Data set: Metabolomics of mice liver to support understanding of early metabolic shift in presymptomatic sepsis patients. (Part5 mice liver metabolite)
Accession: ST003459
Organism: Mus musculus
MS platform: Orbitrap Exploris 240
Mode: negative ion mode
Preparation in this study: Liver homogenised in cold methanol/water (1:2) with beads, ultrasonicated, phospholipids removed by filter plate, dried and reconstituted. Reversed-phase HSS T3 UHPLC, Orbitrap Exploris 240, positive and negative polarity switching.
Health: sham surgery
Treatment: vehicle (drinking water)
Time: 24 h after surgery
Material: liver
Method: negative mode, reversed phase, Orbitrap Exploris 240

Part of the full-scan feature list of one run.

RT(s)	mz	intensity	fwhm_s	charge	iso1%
537	321.872	3.5e4	16	-	-
537	327.906	3.5e4	5	-	-
538	426.829	4.1e4	3	-	-
538	214.880	3.5e4	6	-	-
539	525.087	7.9e4	5	-	-
539	593.074	6.9e4	7	-	-
539	222.901	4.3e4	13	-	-
539	231.871	4.0e4	25	-	-
539	308.864	3.8e4	11	-	-
539	188.888	3.8e4	7	-	-
539	294.880	3.7e4	21	-	-
539	616.768	3.6e4	4	-	-
539	274.960	3.5e4	10	-	-
540	339.807	6.5e4	10	-	-
540	288.936	3.9e4	24	-	-
540	669.750	3.9e4	22	-	-
540	209.919	3.6e4	7	-	-
540	522.777	3.5e4	12	-	-
540	544.818	3.4e4	5	-	-
540	165.844	3.2e4	11	-	-
541	102.934	8.3e4	14	-	-
541	174.926	4.3e4	18	-	-
541	256.867	4.1e4	20	-	-
541	527.807	4.1e4	18	-	-
541	126.874	3.5e4	8	-	-
541	289.895	4.3e4	22	-	-
541	346.864	3.6e4	61	-	-
542	486.786	4.7e4	13	-	-
542	266.896	3.9e4	17	-	-
542	149.004	3.8e4	11	-	-
543	325.907	4.2e4	22	-	-
543	690.750	3.4e4	13	-	-
543	408.101	1.9e5	4	-	-
543	128.878	1.4e5	122	-	-
543	418.130	1.4e5	4	-	-
543	398.072	9.5e4	3	-	-
543	400.068	8.6e4	3	-	-
543	410.098	7.7e4	5	-	-
543	164.836	7.0e4	12	-	-
543	489.174	5.9e4	3	-	-
543	421.188	5.9e4	3	-	-
543	438.178	5.9e4	3	-	-
543	539.825	4.0e4	7	-	-
543	262.859	3.6e4	6	-	-
543	518.831	3.3e4	16	-	-
544	383.220	5.8e4	3	-	-
544	421.078	4.7e4	3	-	-
544	390.871	4.3e4	41	-	-
544	159.887	4.0e4	12	-	-
544	100.953	3.4e4	16	-	-
545	495.115	2.2e5	5	1	28
545	514.148	1.2e5	5	-	-
545	482.138	1.2e5	5	-	-
545	550.125	7.9e4	4	-	-
545	250.884	4.8e4	46	-	-
545	505.244	4.5e4	4	-	-
545	604.792	4.4e4	13	-	-
545	508.135	3.9e4	4	-	-
545	490.168	3.9e4	4	-	-
545	407.879	3.7e4	18	-	-
545	327.906	3.5e4	8	-	-
545	459.138	2.0e5	5	1	38
545	159.916	1.7e5	167	-	-
545	738.022	6.1e4	4	-	-
545	417.208	6.0e4	5	-	-
545	455.188	6.0e4	7	-	-
545	593.100	5.4e4	5	-	-
545	444.165	4.9e4	4	-	-
545	384.873	4.6e4	3	-	-
545	476.104	4.1e4	3	-	-
545	484.135	3.8e4	3	-	-
545	404.954	3.5e4	5	-	-
545	598.780	3.2e4	8	-	-
546	480.140	3.9e4	5	-	-
546	541.823	3.8e4	22	-	-
547	147.947	5.0e4	20	-	-
547	184.856	4.3e4	18	-	-
547	260.917	3.9e4	18	-	-
547	127.942	3.6e4	9	-	-
547	200.859	3.6e4	4	-	-
547	342.854	3.4e4	27	-	-
548	532.220	9.4e4	3	1	51
548	542.249	9.1e4	3	-	-
548	309.857	3.5e4	7	-	-
548	443.332	2.0e5	3	-	-
548	522.193	4.9e4	7	-	-
548	182.902	3.2e4	8	-	-
549	102.934	8.1e4	7	-	-
549	478.777	4.8e4	33	-	-
549	147.942	4.6e4	41	-	-
549	582.880	3.7e4	11	-	-
549	556.720	3.6e4	33	-	-
549	372.900	3.4e4	7	-	-
550	212.921	4.6e4	10	-	-
550	635.144	4.4e4	5	-	-
550	214.926	4.2e4	47	-	-
550	406.122	4.1e4	7	-	-
550	489.214	1.8e5	3	-	-
550	557.202	1.3e5	3	-	-
550	506.204	9.2e4	4	-	-
